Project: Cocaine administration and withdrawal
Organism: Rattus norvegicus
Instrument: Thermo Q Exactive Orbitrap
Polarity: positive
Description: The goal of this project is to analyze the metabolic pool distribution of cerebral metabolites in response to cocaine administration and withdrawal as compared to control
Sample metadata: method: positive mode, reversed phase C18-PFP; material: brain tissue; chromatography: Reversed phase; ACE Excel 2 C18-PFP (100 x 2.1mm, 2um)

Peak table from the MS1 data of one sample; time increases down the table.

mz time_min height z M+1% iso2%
809.6 5.86 6.6e4 - - -
387.3 5.86 4.4e4 - - -
350.2 5.86 4.3e4 - - -
355.3 5.86 4.1e4 - - -
417.5 5.86 4.1e4 - - -
405.5 5.86 4.0e4 - - -
397.3 5.86 3.8e4 - - -
794.2 5.86 3.7e4 - - -
758.5 5.86 3.5e4 - - -
288.5 5.87 5.8e4 - - -
615.1 5.87 5.2e4 - - -
591.4 5.87 4.4e4 1 61 -
613.3 5.87 4.3e4 - - -
618.8 5.88 8.8e4 - - -
615.4 5.88 5.8e4 1 52 -
641.5 5.88 4.3e4 - - -
619.5 5.88 9.5e4 1 62 -
603.4 5.88 7.6e4 - - -
621.5 5.88 7.0e4 - - -
780.5 5.88 6.7e4 1 61 -
629.2 5.88 4.4e4 - - -
585.4 5.88 3.9e4 - - -
907.9 5.88 3.6e4 - - -
327.3 5.88 3.6e4 - - -
492.5 5.88 3.4e4 - - -
627.3 5.89 5.5e4 - - -
283.3 5.89 5.5e4 - - -
618.5 5.89 5.2e4 - - -
493.5 5.89 4.5e4 - - -
407.5 5.89 3.8e4 - - -
637.5 5.89 3.5e4 - - -
491.6 5.89 3.2e4 - - -
632.3 5.90 6.4e4 - - -
372.3 5.90 6.1e4 - - -
370.4 5.90 4.4e4 - - -
729.3 5.90 4.4e4 - - -
449.3 5.90 4.2e4 - - -
518.4 5.90 4.2e4 - - -
977.6 5.90 4.1e4 - - -
631.3 5.90 3.7e4 - - -
